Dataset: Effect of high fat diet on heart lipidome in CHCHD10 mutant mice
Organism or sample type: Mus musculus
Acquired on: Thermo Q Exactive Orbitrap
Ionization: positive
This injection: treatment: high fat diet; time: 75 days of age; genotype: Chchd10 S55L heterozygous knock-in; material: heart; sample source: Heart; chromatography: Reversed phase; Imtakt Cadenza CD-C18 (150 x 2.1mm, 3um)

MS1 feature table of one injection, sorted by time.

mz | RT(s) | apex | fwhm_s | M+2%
318.793 | 5 | 8.0e5 | 8 | -
287.889 | 5 | 7.6e5 | 6 | -
420.898 | 5 | 5.2e5 | 6 | -
360.991 | 5 | 3.6e5 | 6 | -
689.064 | 106 | 4.6e5 | 6 | -
630.070 | 107 | 6.7e5 | 6 | -
667.082 | 109 | 2.1e6 | 10 | 8
608.088 | 109 | 1.2e6 | 8 | 23
688.155 | 109 | 3.5e5 | 7 | -
489.114 | 110 | 2.5e6 | 7 | -
588.109 | 110 | 2.5e6 | 7 | 6
560.078 | 110 | 1.2e6 | 8 | -
276.191 | 110 | 1.0e6 | 5 | -
343.233 | 110 | 9.7e5 | 6 | -
487.116 | 110 | 6.5e5 | 6 | -
664.115 | 110 | 5.9e5 | 7 | -
542.068 | 110 | 5.8e5 | 7 | -
807.434 | 110 | 5.3e5 | 6 | -
689.209 | 110 | 3.8e5 | 5 | -
308.090 | 111 | 5.0e6 | 14 | 2
696.116 | 111 | 4.6e6 | 4 | -
399.144 | 111 | 3.2e6 | 5 | -
301.152 | 111 | 2.3e6 | 5 | -
786.163 | 111 | 1.2e6 | 8 | -
369.249 | 111 | 9.6e5 | 7 | -
364.064 | 111 | 8.5e5 | 7 | -
718.097 | 111 | 6.3e5 | 5 | -
305.047 | 111 | 4.1e5 | 6 | -
338.030 | 111 | 3.6e5 | 6 | -
684.255 | 111 | 3.4e5 | 5 | -
369.213 | 112 | 9.2e5 | 6 | -
522.202 | 112 | 5.9e5 | 6 | -
730.165 | 112 | 4.1e5 | 7 | -
370.052 | 113 | 3.6e6 | 8 | -
262.128 | 113 | 1.7e6 | 14 | -
284.137 | 113 | 1.6e6 | 7 | -
392.033 | 113 | 8.4e5 | 6 | -
527.157 | 113 | 6.9e5 | 8 | -
268.163 | 113 | 3.5e5 | 8 | -
387.009 | 115 | 3.4e6 | 10 | 9
386.025 | 115 | 3.4e6 | 9 | 7
371.036 | 115 | 2.8e6 | 9 | -
408.007 | 115 | 1.8e6 | 6 | -
408.991 | 115 | 1.6e6 | 6 | -
364.053 | 115 | 1.1e6 | 5 | -
393.017 | 115 | 8.2e5 | 7 | -
368.028 | 115 | 6.7e5 | 6 | -
258.899 | 115 | 6.2e5 | 5 | -
265.111 | 115 | 6.1e5 | 7 | -
395.168 | 115 | 5.3e5 | 5 | -
445.964 | 115 | 4.6e5 | 6 | -
409.271 | 115 | 4.6e5 | 9 | -
381.078 | 115 | 4.1e5 | 8 | -
461.937 | 115 | 3.4e5 | 5 | -
332.163 | 115 | 3.4e5 | 6 | -
449.116 | 116 | 3.1e6 | 5 | -
433.143 | 116 | 1.9e6 | 5 | -
359.103 | 116 | 1.2e6 | 10 | -
423.981 | 116 | 1.2e6 | 7 | -
330.072 | 116 | 1.1e6 | 9 | -
424.965 | 116 | 9.8e5 | 7 | -
274.873 | 116 | 9.2e5 | 5 | -
465.090 | 116 | 7.9e5 | 5 | -
401.113 | 116 | 7.7e5 | 10 | -
543.131 | 116 | 7.5e5 | 8 | -
411.161 | 116 | 7.2e5 | 6 | -
323.217 | 116 | 6.8e5 | 7 | -
264.844 | 116 | 6.6e5 | 5 | -
365.228 | 116 | 6.1e5 | 7 | -
446.948 | 116 | 5.2e5 | 6 | -
286.105 | 116 | 5.2e5 | 5 | -
345.065 | 116 | 4.6e5 | 5 | -
384.002 | 116 | 4.1e5 | 6 | -
265.211 | 116 | 4.1e5 | 5 | -
321.934 | 116 | 3.9e5 | 3 | -
405.984 | 116 | 3.8e5 | 5 | -
290.847 | 116 | 3.4e5 | 5 | -
267.110 | 117 | 2.1e6 | 6 | -
443.062 | 117 | 1.5e6 | 6 | -
346.046 | 117 | 1.2e6 | 10 | -
369.984 | 117 | 1.1e6 | 6 | -
459.036 | 117 | 1.1e6 | 6 | -
339.011 | 117 | 1.1e6 | 6 | -
323.083 | 117 | 1.0e6 | 6 | -
332.254 | 117 | 9.8e5 | 7 | -
269.921 | 117 | 9.6e5 | 6 | -
422.862 | 117 | 8.9e5 | 5 | -
432.124 | 117 | 8.7e5 | 5 | -
354.010 | 117 | 8.3e5 | 6 | -
307.110 | 117 | 7.8e5 | 5 | -
337.908 | 117 | 7.5e5 | 6 | -
406.888 | 117 | 7.5e5 | 6 | -
365.105 | 117 | 6.9e5 | 8 | -
353.882 | 117 | 6.1e5 | 6 | -
438.179 | 117 | 6.0e5 | 5 | -
454.153 | 117 | 6.0e5 | 5 | -
427.088 | 117 | 5.9e5 | 5 | -
315.163 | 117 | 5.3e5 | 5 | -
542.231 | 117 | 5.2e5 | 5 | -
354.994 | 117 | 5.2e5 | 7 | -
432.891 | 117 | 5.0e5 | 5 | -
259.892 | 117 | 4.9e5 | 5 | -
397.059 | 117 | 4.5e5 | 8 | -
251.136 | 117 | 4.5e5 | 7 | -
343.853 | 117 | 4.3e5 | 5 | -
327.879 | 117 | 4.3e5 | 5 | -
275.866 | 117 | 4.2e5 | 6 | -
533.022 | 117 | 4.2e5 | 6 | -
275.975 | 117 | 4.1e5 | 5 | -
439.069 | 117 | 4.0e5 | 8 | -
361.039 | 117 | 3.9e5 | 7 | -
323.037 | 117 | 3.8e5 | 5 | -
277.863 | 117 | 3.6e5 | 3 | -
555.921 | 117 | 3.6e5 | 3 | -
305.918 | 117 | 3.5e5 | 5 | -
376.976 | 117 | 3.4e5 | 5 | -
253.947 | 117 | 3.3e5 | 5 | -
364.904 | 118 | 5.0e6 | 6 | -
332.956 | 118 | 3.7e6 | 6 | -
511.900 | 118 | 3.3e6 | 6 | 34
285.128 | 118 | 3.2e6 | 7 | -
495.926 | 118 | 2.7e6 | 6 | 26
262.164 | 118 | 2.5e6 | 12 | -
317.029 | 118 | 2.5e6 | 6 | -
473.944 | 118 | 1.8e6 | 6 | -
389.179 | 118 | 1.8e6 | 8 | -
354.984 | 118 | 1.7e6 | 7 | -
333.002 | 118 | 1.5e6 | 6 | -
479.952 | 118 | 1.4e6 | 5 | -
448.098 | 118 | 1.4e6 | 6 | -
350.927 | 118 | 1.4e6 | 6 | -
458.017 | 118 | 1.3e6 | 7 | -
416.197 | 118 | 1.2e6 | 7 | -
432.171 | 118 | 1.1e6 | 7 | -
457.970 | 118 | 1.1e6 | 6 | -
464.025 | 118 | 1.1e6 | 6 | -
479.999 | 118 | 1.1e6 | 5 | -
301.055 | 118 | 1.0e6 | 5 | -
279.191 | 118 | 9.8e5 | 8 | -
321.201 | 118 | 8.3e5 | 8 | -
620.940 | 118 | 8.1e5 | 5 | -
370.958 | 118 | 8.1e5 | 6 | -
424.859 | 118 | 7.3e5 | 5 | -
285.894 | 118 | 7.3e5 | 6 | -
408.923 | 118 | 7.1e5 | 5 | -
370.968 | 118 | 6.8e5 | 5 | -
301.101 | 118 | 6.7e5 | 6 | -
534.006 | 118 | 6.6e5 | 6 | -
392.949 | 118 | 6.5e5 | 6 | -
605.013 | 118 | 6.4e5 | 5 | -
385.958 | 118 | 6.3e5 | 5 | -
316.982 | 118 | 6.2e5 | 6 | -
416.917 | 118 | 6.0e5 | 5 | -
512.024 | 118 | 5.7e5 | 7 | -
516.980 | 118 | 5.2e5 | 5 | -
271.137 | 118 | 5.0e5 | 6 | -
569.858 | 118 | 5.0e5 | 5 | -
464.072 | 118 | 5.0e5 | 5 | -
453.959 | 118 | 4.9e5 | 6 | -
408.885 | 118 | 4.9e5 | 5 | -
475.941 | 118 | 4.8e5 | 5 | -
321.892 | 118 | 4.7e5 | 5 | -
334.952 | 118 | 4.6e5 | 5 | -
438.836 | 118 | 4.5e5 | 5 | -
386.942 | 118 | 4.3e5 | 5 | -
626.995 | 118 | 4.0e5 | 5 | -
570.978 | 118 | 3.9e5 | 6 | -
496.050 | 118 | 3.6e5 | 8 | -
585.832 | 118 | 3.6e5 | 5 | -
549.980 | 118 | 3.5e5 | 6 | -
547.266 | 118 | 3.5e5 | 5 | -
532.954 | 118 | 3.5e5 | 8 | -
448.051 | 118 | 3.5e5 | 3 | -
335.000 | 118 | 3.5e5 | 5 | -
491.995 | 118 | 3.4e5 | 3 | -
435.988 | 119 | 2.5e6 | 6 | 21
539.021 | 119 | 2.2e6 | 6 | -
398.032 | 119 | 2.1e6 | 6 | -
451.962 | 119 | 1.8e6 | 7 | -
414.006 | 119 | 1.7e6 | 7 | -
251.036 | 119 | 1.3e6 | 7 | -
442.043 | 119 | 1.3e6 | 7 | -
658.897 | 119 | 1.2e6 | 5 | -
366.901 | 119 | 1.2e6 | 6 | -
329.025 | 119 | 1.2e6 | 7 | -
344.999 | 119 | 1.1e6 | 7 | -
527.874 | 119 | 1.0e6 | 5 | -
310.974 | 119 | 9.8e5 | 7 | -
674.870 | 119 | 9.7e5 | 5 | -
420.014 | 119 | 9.6e5 | 6 | -
636.914 | 119 | 9.0e5 | 5 | -
489.918 | 119 | 8.5e5 | 5 | -
454.040 | 119 | 8.0e5 | 6 | -
322.054 | 119 | 8.0e5 | 7 | -
404.087 | 119 | 7.7e5 | 6 | -
561.003 | 119 | 7.4e5 | 6 | -
326.948 | 119 | 6.7e5 | 7 | -
295.000 | 119 | 6.4e5 | 6 | -
576.977 | 119 | 6.3e5 | 5 | -
598.958 | 119 | 5.7e5 | 6 | -
686.016 | 119 | 5.0e5 | 3 | -
541.017 | 119 | 4.9e5 | 6 | -
420.061 | 119 | 4.8e5 | 6 | -
676.868 | 119 | 4.6e5 | 5 | -
273.018 | 119 | 4.4e5 | 6 | -
529.871 | 119 | 4.3e5 | 5 | -
848.987 | 119 | 4.0e5 | 5 | -
582.985 | 119 | 3.9e5 | 5 | -
723.973 | 119 | 3.9e5 | 5 | -
426.069 | 119 | 3.8e5 | 5 | -
313.051 | 119 | 3.6e5 | 5 | -
438.065 | 119 | 3.5e5 | 3 | -
642.969 | 119 | 3.4e5 | 5 | -
730.028 | 119 | 3.3e5 | 6 | -
638.912 | 119 | 3.3e5 | 7 | -
416.003 | 119 | 3.2e5 | 6 | -
291.069 | 120 | 4.8e6 | 7 | -
523.048 | 120 | 1.5e6 | 6 | -
422.139 | 120 | 9.6e5 | 8 | -
501.065 | 120 | 8.3e5 | 5 | -
282.048 | 120 | 7.2e5 | 9 | -
315.142 | 120 | 5.8e5 | 8 | -
288.992 | 120 | 4.6e5 | 5 | -
250.159 | 120 | 4.1e5 | 7 | -
264.143 | 120 | 4.1e5 | 8 | -
474.068 | 120 | 4.1e5 | 9 | -
545.075 | 120 | 4.1e5 | 6 | -
525.284 | 120 | 4.0e5 | 7 | -
295.047 | 120 | 4.0e5 | 6 | -
585.287 | 120 | 3.7e5 | 8 | -
332.096 | 120 | 3.7e5 | 7 | -
376.050 | 120 | 3.6e5 | 6 | -
470.014 | 120 | 3.6e5 | 5 | -
507.120 | 120 | 3.5e5 | 5 | -
346.233 | 120 | 3.5e5 | 9 | -
300.277 | 120 | 3.3e5 | 12 | -
811.029 | 120 | 3.2e5 | 5 | -
269.087 | 121 | 3.3e6 | 8 | -
400.157 | 121 | 2.4e6 | 9 | -
276.180 | 121 | 1.8e6 | 9 | -
480.277 | 121 | 5.4e5 | 11 | -
520.332 | 121 | 4.8e5 | 8 | -
438.113 | 121 | 4.4e5 | 10 | -
284.098 | 121 | 4.0e5 | 9 | -
575.124 | 123 | 1.1e6 | 9 | -
476.306 | 123 | 6.2e5 | 7 | -
453.209 | 123 | 5.9e5 | 7 | -
497.235 | 123 | 5.1e5 | 8 | -
564.358 | 123 | 4.4e5 | 8 | -
541.261 | 123 | 3.8e5 | 8 | -
599.547 | 123 | 3.4e5 | 7 | -
365.156 | 124 | 8.7e5 | 7 | -
409.183 | 124 | 6.3e5 | 8 | -
388.253 | 124 | 6.0e5 | 8 | -
432.281 | 124 | 5.5e5 | 8 | -
300.201 | 124 | 3.6e5 | 6 | -
302.195 | 124 | 3.3e5 | 8 | -
443.081 | 124 | 3.2e5 | 8 | -
321.130 | 125 | 7.0e5 | 7 | -
277.104 | 125 | 6.4e5 | 7 | -
344.227 | 125 | 5.4e5 | 7 | -
260.185 | 126 | 3.9e5 | 9 | -
304.211 | 127 | 3.5e6 | 9 | -
298.096 | 127 | 8.8e5 | 8 | -
361.139 | 127 | 3.5e5 | 8 | -
618.304 | 130 | 3.6e5 | 12 | -
301.104 | 131 | 3.3e5 | 7 | -
330.227 | 132 | 3.5e5 | 10 | -
286.201 | 133 | 8.5e5 | 8 | -
310.201 | 134 | 7.8e5 | 8 | -
533.325 | 134 | 6.8e5 | 8 | -
462.267 | 134 | 3.6e5 | 8 | -
288.216 | 137 | 3.3e5 | 7 | -
615.403 | 138 | 3.3e5 | 7 | -
332.242 | 140 | 5.1e6 | 10 | 2
399.144 | 146 | 7.6e5 | 65 | -
358.258 | 151 | 1.8e6 | 10 | 2
309.227 | 151 | 6.6e5 | 11 | -
347.183 | 151 | 4.9e5 | 12 | -
314.232 | 154 | 6.5e5 | 10 | -
282.146 | 155 | 3.3e5 | 10 | -
384.295 | 161 | 1.1e6 | 11 | 3
367.269 | 161 | 6.5e5 | 10 | -
316.248 | 161 | 5.0e5 | 9 | -
405.224 | 161 | 4.8e5 | 9 | 6
369.203 | 161 | 3.2e5 | 10 | -
384.274 | 167 | 2.7e6 | 10 | 3
442.337 | 171 | 2.3e6 | 11 | 4
425.310 | 171 | 5.4e5 | 11 | -
500.379 | 184 | 3.3e6 | 12 | 5
572.400 | 187 | 3.2e5 | 12 | -
583.254 | 192 | 8.1e5 | 11 | 9
342.263 | 193 | 1.2e6 | 8 | -
646.472 | 193 | 4.6e5 | 10 | -
425.229 | 195 | 9.5e5 | 16 | -
368.279 | 195 | 8.0e5 | 8 | -
409.255 | 195 | 4.3e5 | 12 | -
505.410 | 195 | 4.2e5 | 10 | -
602.446 | 195 | 3.3e5 | 8 | -
768.536 | 196 | 2.0e6 | 7 | -
414.214 | 196 | 1.1e6 | 7 | -
434.311 | 196 | 4.8e5 | 6 | -
435.332 | 196 | 4.5e5 | 8 | -
351.252 | 196 | 4.4e5 | 11 | -
449.348 | 198 | 5.4e6 | 8 | -
327.007 | 198 | 1.2e6 | 7 | -
394.268 | 198 | 1.0e6 | 8 | -
751.509 | 198 | 7.7e5 | 6 | -
398.240 | 198 | 4.6e5 | 8 | -
419.301 | 198 | 4.2e5 | 5 | -
329.004 | 199 | 8.7e5 | 10 | -
588.412 | 199 | 3.8e5 | 11 | -
491.394 | 199 | 3.7e5 | 11 | -
558.420 | 200 | 4.7e6 | 12 | 6
566.399 | 200 | 3.4e5 | 12 | -
630.441 | 201 | 5.0e5 | 13 | -
544.386 | 201 | 4.4e5 | 11 | -
285.289 | 202 | 3.7e5 | 8 | -
412.305 | 204 | 4.5e6 | 11 | 4
367.247 | 204 | 3.4e5 | 24 | -
344.279 | 207 | 1.8e6 | 10 | -
748.540 | 207 | 4.3e5 | 11 | -
368.279 | 210 | 4.6e5 | 13 | -
704.514 | 211 | 3.8e5 | 13 | 11
583.254 | 212 | 2.7e6 | 10 | 8
343.295 | 213 | 7.1e5 | 10 | -
660.488 | 215 | 4.1e5 | 12 | 12
616.462 | 218 | 3.8e6 | 13 | 7
595.420 | 218 | 3.7e5 | 13 | -
288.253 | 221 | 1.2e6 | 9 | -
573.407 | 222 | 4.1e5 | 13 | -
421.198 | 223 | 3.3e5 | 11 | 9
688.483 | 223 | 3.2e5 | 13 | -
806.582 | 224 | 3.5e5 | 12 | 9
387.192 | 226 | 1.5e6 | 9 | 3
432.250 | 226 | 7.0e5 | 9 | 4
425.148 | 226 | 4.9e5 | 9 | 5
762.556 | 229 | 4.6e5 | 12 | 15
529.381 | 229 | 3.7e5 | 12 | -
370.295 | 234 | 2.8e6 | 10 | 3
718.530 | 234 | 5.4e5 | 11 | 10
507.368 | 234 | 3.2e5 | 12 | -
394.294 | 235 | 3.4e5 | 7 | -
674.504 | 237 | 3.4e6 | 12 | 9
304.299 | 237 | 7.4e5 | 10 | -
539.255 | 238 | 4.0e5 | 12 | -
624.442 | 238 | 3.6e5 | 13 | -
430.273 | 239 | 3.2e6 | 10 | 6
602.428 | 241 | 4.6e5 | 13 | -
335.219 | 243 | 4.4e5 | 18 | -
864.624 | 244 | 3.5e5 | 12 | 15
580.415 | 245 | 4.6e5 | 12 | -
392.254 | 248 | 1.0e6 | 9 | -
558.402 | 248 | 4.8e5 | 12 | -
493.374 | 249 | 7.1e5 | 9 | 5
820.598 | 249 | 4.5e5 | 12 | 13
396.310 | 250 | 1.3e6 | 9 | 3
536.389 | 251 | 4.8e5 | 11 | -
393.260 | 252 | 3.2e5 | 22 | -
776.572 | 254 | 5.4e5 | 12 | 12
675.475 | 254 | 3.7e5 | 13 | -
514.376 | 255 | 4.1e5 | 12 | -
583.254 | 256 | 7.2e5 | 10 | 9
653.462 | 256 | 4.7e5 | 12 | -
732.545 | 259 | 3.1e6 | 12 | 11
478.321 | 259 | 1.7e6 | 10 | 6
570.282 | 259 | 1.1e6 | 10 | 7
631.449 | 260 | 5.3e5 | 12 | -
492.363 | 260 | 3.6e5 | 11 | -
351.252 | 261 | 7.4e5 | 11 | 2
370.295 | 262 | 2.0e6 | 11 | 4
609.436 | 263 | 5.7e5 | 12 | -
922.666 | 263 | 3.4e5 | 12 | 16
440.336 | 266 | 4.3e6 | 13 | 3
464.337 | 266 | 6.5e5 | 11 | -
638.329 | 266 | 4.0e5 | 10 | 7
361.273 | 267 | 2.8e6 | 10 | 3
621.303 | 267 | 2.0e6 | 10 | 8
643.285 | 267 | 1.1e6 | 10 | 8
603.292 | 267 | 8.0e5 | 10 | 9
280.263 | 267 | 6.0e5 | 8 | -
298.274 | 267 | 4.0e5 | 8 | -
587.423 | 268 | 5.3e5 | 12 | -
437.373 | 270 | 8.5e5 | 10 | 4
878.640 | 270 | 4.1e5 | 12 | 16
704.496 | 270 | 3.3e5 | 13 | -
565.410 | 271 | 5.5e5 | 12 | -
834.614 | 274 | 4.6e5 | 12 | 15
682.483 | 274 | 4.4e5 | 12 | -
543.397 | 276 | 5.4e5 | 11 | -
790.587 | 279 | 2.8e6 | 12 | 12
660.470 | 279 | 5.2e5 | 12 | -
521.384 | 281 | 4.8e5 | 11 | -
638.457 | 282 | 5.6e5 | 12 | -
518.324 | 284 | 8.3e5 | 12 | 8
499.371 | 284 | 4.6e5 | 11 | -
288.253 | 285 | 1.7e6 | 9 | 2
616.444 | 285 | 6.1e5 | 11 | -
310.235 | 285 | 5.4e5 | 9 | -
396.310 | 287 | 1.6e6 | 11 | 3
